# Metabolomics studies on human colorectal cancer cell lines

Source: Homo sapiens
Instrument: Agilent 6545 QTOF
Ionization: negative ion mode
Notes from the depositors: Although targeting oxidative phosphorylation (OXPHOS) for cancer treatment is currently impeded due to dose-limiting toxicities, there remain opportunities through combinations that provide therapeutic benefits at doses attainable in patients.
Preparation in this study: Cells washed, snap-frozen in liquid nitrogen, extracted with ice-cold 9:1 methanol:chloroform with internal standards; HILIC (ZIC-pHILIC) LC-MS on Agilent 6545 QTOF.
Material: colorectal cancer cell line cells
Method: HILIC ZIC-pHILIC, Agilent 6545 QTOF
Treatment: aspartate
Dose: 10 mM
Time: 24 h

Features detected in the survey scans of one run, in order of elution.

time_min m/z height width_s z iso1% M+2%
7.20 87.009 3.8e3 12 - - -
7.20 127.040 3.5e3 5 - - -
7.20 199.061 3.5e3 3 - - -
7.20 729.085 3.3e3 3 - - -
7.20 213.075 3.3e3 3 - - -
7.20 152.987 3.1e3 4 - - -
7.20 143.070 2.9e3 3 - - -
7.20 284.152 2.8e3 3 - - -
7.20 171.065 2.8e3 5 - - -
7.20 397.197 2.8e3 4 - - -
7.20 285.133 2.7e3 3 - - -
7.20 239.093 2.5e3 5 - - -
7.20 260.149 2.5e3 5 - - -
7.20 283.155 2.5e3 3 - - -
7.20 144.029 2.4e3 3 - - -
7.20 199.096 2.3e3 5 - - -
7.20 223.110 2.2e3 3 - - -
7.20 344.152 2.1e3 3 - - -
7.20 167.108 2.1e3 4 - - -
7.20 257.102 2.1e3 3 - - -
7.21 124.992 9.3e3 3 - - -
7.21 211.097 9.1e3 4 1 21 -
7.21 245.102 8.2e3 4 - - -
7.21 99.009 6.0e3 4 - - -
7.21 133.087 5.0e3 3 - - -
7.21 99.020 5.0e3 3 - - -
7.21 129.056 4.7e3 5 - - -
7.21 173.045 4.7e3 4 - - -
7.21 245.122 4.7e3 3 - - -
7.21 158.082 4.6e3 3 - - -
7.21 514.672 4.5e3 5 2 51 -
7.21 300.119 4.4e3 5 - - -
7.21 125.005 4.2e3 3 - - -
7.21 172.987 3.8e3 5 - - -
7.21 129.092 3.6e3 4 - - -
7.21 309.101 3.5e3 3 - - -
7.21 1052.336 3.4e3 5 - - -
7.21 203.092 3.4e3 3 - - -
7.21 261.133 3.4e3 5 - - -
7.21 229.050 3.2e3 3 - - -
7.21 156.997 3.0e3 3 - - -
7.21 79.957 3.0e3 4 - - -
7.21 301.124 2.9e3 4 - - -
7.21 327.143 2.9e3 3 - - -
7.21 229.069 2.9e3 3 - - -
7.21 189.076 2.7e3 3 - - -
7.21 113.061 2.7e3 17 - - -
7.21 201.077 2.5e3 6 - - -
7.21 142.051 2.5e3 4 - - -
7.21 96.960 2.5e3 5 - - -
7.21 313.164 2.4e3 5 - - -
7.21 77.040 2.3e3 3 - - -
7.21 269.138 2.2e3 3 - - -
7.21 915.498 2.2e3 4 - - -
7.21 100.005 2.1e3 3 - - -
7.21 231.087 2.1e3 3 - - -
7.21 87.020 2.0e3 3 - - -
7.22 182.014 3.5e3 3 - - -
7.22 1002.320 3.0e3 5 - - -
7.22 129.069 2.5e3 5 - - -
7.26 189.036 2.0e3 7 - - -
7.37 138.941 2.0e3 6 - - -
7.39 471.966 3.2e3 5 - - -
7.40 171.040 1.9e3 18 - - -
7.41 250.977 3.0e3 28 - - -
7.42 293.196 2.3e3 16 - - -
7.43 217.083 3.0e3 16 - - -
7.46 434.122 2.8e3 4 - - -
7.47 436.110 3.2e3 13 - - -
7.47 267.090 2.2e3 22 - - -
7.48 253.020 2.8e3 11 - - -
7.49 262.989 2.2e3 43 - - -
7.50 242.961 2.4e3 95 - - -
7.51 302.927 2.2e3 127 - - -
7.53 233.039 2.5e3 35 - - -
7.53 172.976 2.0e3 5 - - -
7.55 644.988 2.1e3 11 - - -
7.56 247.458 3.7e3 5 - - -
7.56 807.990 3.2e3 626 - - -
7.57 297.172 2.4e3 16 - - -
7.57 137.987 2.3e3 22 - - -
7.57 180.033 2.3e3 21 - - -
7.59 603.987 2.6e3 5 - - -
7.60 280.903 2.5e3 39 - - -
7.60 92.025 2.2e3 22 - - -
7.60 373.104 2.1e3 16 - - -
7.60 357.931 2.1e3 141 - - -
7.60 326.051 2.0e3 16 - - -
7.62 344.062 2.1e3 42 - - -
7.62 139.999 2.0e3 41 - - -
7.62 197.958 1.9e3 20 - - -
7.67 247.456 3.7e3 5 - - -
7.67 498.978 2.3e3 17 - - -
7.68 471.966 3.2e3 21 - - -
7.68 80.977 2.5e3 16 - - -
7.70 188.035 6.8e3 39 - - -
7.70 188.051 3.6e3 43 - - -
7.71 134.006 9.3e3 20 - - -
7.71 112.015 6.7e3 40 - - -
7.71 191.082 6.2e3 26 - - -
7.71 177.038 5.8e3 22 - - -
7.71 80.965 4.0e3 18 - - -
7.71 331.001 2.6e3 39 - - -
7.71 165.000 2.2e3 34 - - -
7.73 191.099 3.2e3 29 - - -
7.74 112.028 3.7e3 34 - - -
7.74 494.993 3.0e3 5 - - -
7.74 594.991 2.0e3 5 - - -
7.76 985.000 5.1e3 1508 - - -
7.76 258.938 2.6e3 7 - - -
7.76 96.978 2.0e3 48 - - -
7.78 247.453 3.8e3 5 - - -
7.78 436.109 3.7e3 5 - - -
7.79 144.061 2.0e3 28 - - -
7.80 380.904 2.6e3 167 - - -
7.83 644.988 2.0e3 5 - - -
7.84 245.918 2.6e3 431 - - -
7.84 250.976 2.2e3 11 - - -
7.86 265.147 2.0e3 17 - - -
7.87 320.895 2.3e3 133 - - -
7.88 168.066 8.3e3 18 - - -
7.88 394.998 4.3e3 49 - - -
7.88 326.031 4.3e3 68 - - -
7.89 120.053 5.4e3 41 - - -
7.91 494.993 3.4e3 7 - - -
7.91 297.171 2.2e3 7 - - -
7.93 168.082 4.7e3 18 - - -
7.93 828.989 3.2e3 1597 - - -
7.94 281.002 3.5e3 22 - - -
7.96 416.112 4.9e3 17 - - -
7.97 250.979 2.2e3 4 - - -
8.01 434.122 3.9e3 33 - - -
8.02 120.053 4.8e3 7 - - -
8.02 789.989 2.4e3 77 - - -
8.03 419.079 2.2e3 34 - - -
8.06 251.030 2.3e3 51 - - -
8.06 297.172 2.2e3 11 - - -
8.06 594.991 2.2e3 7 - - -
8.08 252.034 8.5e3 216 - - -
8.09 436.087 8.6e3 176 - - -
8.09 189.033 2.9e3 53 - - -
8.10 250.976 2.8e3 18 - - -
8.10 894.942 2.0e3 110 - - -
8.11 471.967 3.3e3 14 - - -
8.11 344.041 3.1e3 112 - - -
8.11 139.015 2.1e3 28 - - -
8.15 281.002 3.5e3 7 - - -
8.17 136.991 2.1e3 24 - - -
8.21 262.988 2.3e3 75 - - -
8.23 352.098 8.0e3 7 - - -
8.24 120.053 5.4e3 13 - - -
8.24 298.913 2.8e3 107 - - -
8.26 189.035 3.1e3 14 - - -
8.26 149.995 2.3e3 8 - - -
8.26 799.135 2.1e3 250 - - -
8.27 444.996 3.7e3 28 - - -
8.30 163.988 2.1e3 31 - - -
8.31 560.899 7.6e3 6 - - -
8.31 233.039 3.1e3 48 - - -
8.33 92.025 2.1e3 6 - - -
8.35 250.980 2.4e3 10 - - -
8.36 280.903 2.7e3 338 - - -
8.36 87.045 2.0e3 12 - - -
8.37 373.083 4.0e3 189 - - -
8.39 138.019 2.5e3 14 - - -
8.40 331.001 2.7e3 18 - - -
8.40 250.975 2.6e3 14 - - -
8.40 594.990 2.4e3 4 - - -
8.40 693.971 1.9e3 194 - - -
8.45 498.978 2.5e3 19 - - -
8.45 297.173 2.4e3 11 - - -
8.46 325.204 5.2e3 83 - - -
8.47 283.283 2.7e3 74 - - -
8.50 339.220 3.3e3 37 - - -
8.50 293.197 3.1e3 70 - - -
8.51 235.007 3.3e3 91 - - -
8.51 391.096 2.5e3 9 - - -
8.54 352.097 8.3e3 7 - - -
8.54 120.053 5.5e3 15 - - -
8.54 436.109 3.8e3 6 - - -
8.54 471.966 3.1e3 5 - - -
8.54 331.000 2.9e3 6 - - -
8.54 498.978 2.1e3 7 - - -
8.55 258.940 3.8e3 94 - - -
8.57 494.994 3.6e3 14 - - -
8.59 353.100 2.7e3 62 - - -
8.62 211.115 3.0e3 22 - - -
8.62 373.104 2.5e3 166 - - -
8.62 96.978 2.2e3 78 - - -
8.63 394.998 4.3e3 34 - - -
8.63 433.067 2.0e3 70 - - -
8.64 560.899 7.7e3 7 - - -
8.64 418.099 4.8e3 7 - - -
8.64 347.125 2.0e3 89 - - -
8.65 326.030 3.1e3 14 - - -
8.66 437.212 5.2e3 10 - - -
8.66 247.453 3.5e3 8 - - -
8.66 281.002 3.4e3 25 - - -
8.66 437.237 2.5e3 13 - - -
8.66 331.001 2.3e3 16 - - -
